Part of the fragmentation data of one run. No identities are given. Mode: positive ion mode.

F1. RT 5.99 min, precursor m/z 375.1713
263.0470 = 48
319.1095 = 100
375.1724 = 61

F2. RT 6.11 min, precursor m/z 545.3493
100.0958 = 5
104.1070 = 10
167.9792 = 45
177.9274 = 6
184.0732 = 100
185.0769 = 13
224.0177 = 7
270.2125 = 5
402.1790 = 6
408.3834 = 6
460.7300 = 5
483.1874 = 98
484.1905 = 97
527.8939 = 6

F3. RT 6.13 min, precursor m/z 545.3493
168.0158 = 5
184.0829 = 41
185.1163 = 3
345.2683 = 3
398.9171 = 2
459.6768 = 3
483.1647 = 100
484.1556 = 57
485.3320 = 3
487.1870 = 5
489.1979 = 2
524.4423 = 2
526.2903 = 28
527.3004 = 31

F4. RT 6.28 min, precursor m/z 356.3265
198.9989 = 8
227.1548 = 11
265.1245 = 21
268.0590 = 7
279.2062 = 10
281.2758 = 17
296.3375 = 6
299.1377 = 15
300.2046 = 40
314.2018 = 12
320.2523 = 25
337.2777 = 17
338.2548 = 22
339.1595 = 100

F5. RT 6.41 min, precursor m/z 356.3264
256.1722 = 7
265.1713 = 5
266.3092 = 4
267.9243 = 21
269.0699 = 6
272.1530 = 6
296.2348 = 6
298.1459 = 9
320.3742 = 100
323.7121 = 6
337.4197 = 13
338.2882 = 5
339.3713 = 17
340.7673 = 6

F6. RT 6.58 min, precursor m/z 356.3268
125.1339 = 3
137.0951 = 2
151.1838 = 2
163.2048 = 2
211.2492 = 2
268.0848 = 2
281.2011 = 2
286.2343 = 3
315.2079 = 2
320.2626 = 100
326.1065 = 3
337.2302 = 4
338.2830 = 12
339.2698 = 6

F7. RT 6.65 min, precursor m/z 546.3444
104.1067 = 39
105.1100 = 9
124.9996 = 2
181.0260 = 1
184.0733 = 100
185.0768 = 25
186.0775 = 5
258.1098 = 1
527.3325 = 19
528.3347 = 6
546.3450 = 9

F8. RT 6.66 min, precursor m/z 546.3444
184.0774 = 23
185.0545 = 5
527.3302 = 100
528.1974 = 12

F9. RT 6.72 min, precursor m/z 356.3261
118.1244 = 15
256.1128 = 17
263.2376 = 20
269.0874 = 22
271.1521 = 20
281.3485 = 33
282.2632 = 27
293.1850 = 16
296.2535 = 13
315.0389 = 13
320.3342 = 100
337.3232 = 17
338.3592 = 61
339.3533 = 67

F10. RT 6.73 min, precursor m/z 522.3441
104.1068 = 35
105.1101 = 10
124.9997 = 2
184.0733 = 100
185.0768 = 32
186.0776 = 14
258.1098 = 1
338.2775 = 2
339.2798 = 1
444.2592 = 2
503.3325 = 9
504.3351 = 7
522.3458 = 9

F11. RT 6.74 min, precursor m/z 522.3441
184.1880 = 31
185.1012 = 10
186.1328 = 2
503.4153 = 100
504.1974 = 27

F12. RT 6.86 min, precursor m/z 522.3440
184.0714 = 34
185.0672 = 12
186.1059 = 4
461.2357 = 4
502.4718 = 3
503.3865 = 100
504.3428 = 62
505.0043 = 1

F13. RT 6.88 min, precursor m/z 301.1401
168.1020 = 2
191.1777 = 2
198.0911 = 3
227.2560 = 3
228.2580 = 10
229.2360 = 3
245.2886 = 17
254.1488 = 4
257.1170 = 2
259.2413 = 3
265.2853 = 14
271.7471 = 5
282.2615 = 100
283.2238 = 30

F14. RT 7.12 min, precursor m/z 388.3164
129.0613 = 16
156.1411 = 6
221.1867 = 7
257.2575 = 6
264.1843 = 5
269.1985 = 9
280.2238 = 9
327.2617 = 5
332.2059 = 20
347.2766 = 34
353.1446 = 13
370.4361 = 18
371.2286 = 100
379.8071 = 5

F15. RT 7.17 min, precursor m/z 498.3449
104.1153 = 2
125.0157 = 1
184.0493 = 77
185.0413 = 23
186.0450 = 7
479.3493 = 100
480.3484 = 26

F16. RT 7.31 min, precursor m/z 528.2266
241.2074 = 32
271.1720 = 7
322.1713 = 21
377.0816 = 20
378.2449 = 86
387.3069 = 41
433.1809 = 22
448.2622 = 30
466.2614 = 14
469.2906 = 16
472.1902 = 87
484.3463 = 13
510.3493 = 100
511.4829 = 8

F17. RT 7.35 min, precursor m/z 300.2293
299.1971 = 1
300.1446 = 100
300.2296 = 86

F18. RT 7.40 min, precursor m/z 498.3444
184.1756 = 29
185.1044 = 9
186.1055 = 1
479.3870 = 100
480.2179 = 21

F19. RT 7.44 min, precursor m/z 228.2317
54.9933 = 3
71.0157 = 7
83.0834 = 5
88.1224 = 74
114.1565 = 4
142.1160 = 3
144.1049 = 7
158.1974 = 5
169.0290 = 2
170.2010 = 4
172.1926 = 7
200.1943 = 5
226.2203 = 4
228.2305 = 100

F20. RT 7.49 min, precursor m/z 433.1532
147.1129 = 2
159.1112 = 3
187.1232 = 2
193.1117 = 1
205.0837 = 1
215.1532 = 12
223.0612 = 10
227.0748 = 2
245.0142 = 12
271.2071 = 6
279.0976 = 30
321.0423 = 31
335.1794 = 34
377.1154 = 100

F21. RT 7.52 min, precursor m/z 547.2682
184.0235 = 32
185.1213 = 2
293.2051 = 1
487.3501 = 3
491.1482 = 8
528.3261 = 100
529.3271 = 55
530.3546 = 5

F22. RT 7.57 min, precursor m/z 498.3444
104.0602 = 8
105.0759 = 3
184.0745 = 26
185.0349 = 10
186.0424 = 3
437.2049 = 1
478.5048 = 3
479.3618 = 100
480.3174 = 36

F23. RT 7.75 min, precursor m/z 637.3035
526.7255 = 24
528.6895 = 2
581.3588 = 62
582.0765 = 100

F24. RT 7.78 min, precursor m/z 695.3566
184.0951 = 18
508.3009 = 19
554.6328 = 10
621.5417 = 15
639.2141 = 30
656.9529 = 27
658.1422 = 26
658.8009 = 41
659.4404 = 72
660.4656 = 30
663.5307 = 20
677.7482 = 25
678.4441 = 21
686.8199 = 100

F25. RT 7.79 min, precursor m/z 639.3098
337.0240 = 4
338.0273 = 4
393.0867 = 6
394.0899 = 9
395.0921 = 7
470.1223 = 2
471.1242 = 3
525.1791 = 4
526.1844 = 19
527.1866 = 31
581.2441 = 3
582.2460 = 38
583.2490 = 100
639.3118 = 16

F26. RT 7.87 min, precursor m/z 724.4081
325.2394 = 4
458.5389 = 7
637.3479 = 21
638.4078 = 100
639.3169 = 4
651.3019 = 4
659.3292 = 10
665.3746 = 6
666.3361 = 4
668.3195 = 4
675.6575 = 6
684.8629 = 5
706.5251 = 10
707.4830 = 10

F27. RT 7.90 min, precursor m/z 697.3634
184.0766 = 8
325.3194 = 15
369.3230 = 16
637.3854 = 100
638.7262 = 19
639.4879 = 25
641.4843 = 11
658.5363 = 11
659.4014 = 48
660.4930 = 27
678.3038 = 14
679.4917 = 24
680.3741 = 9
688.3298 = 40

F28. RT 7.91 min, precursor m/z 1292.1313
459.4580 = 6
654.0557 = 3
655.3885 = 4
717.4705 = 1
782.9076 = 9
825.3694 = 6
974.3979 = 100
975.1403 = 9
1011.5283 = 10
1229.1824 = 3
1230.4849 = 2
1256.2197 = 3
1270.9753 = 6

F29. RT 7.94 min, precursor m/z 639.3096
337.0233 = 4
338.0266 = 3
339.0273 = 2
393.0861 = 6
394.0895 = 9
395.0914 = 7
471.1236 = 3
525.1818 = 3
526.1838 = 18
527.1862 = 30
581.2421 = 4
582.2455 = 38
583.2485 = 100
639.3112 = 14

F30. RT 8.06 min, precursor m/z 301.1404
245.0776 = 1
301.1415 = 100

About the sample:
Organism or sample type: Homo sapiens
Study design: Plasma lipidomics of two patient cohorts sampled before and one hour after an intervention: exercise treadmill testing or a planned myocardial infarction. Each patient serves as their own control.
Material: plasma
Method: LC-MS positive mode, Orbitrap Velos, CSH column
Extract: modified Folch chloroform/methanol
Study: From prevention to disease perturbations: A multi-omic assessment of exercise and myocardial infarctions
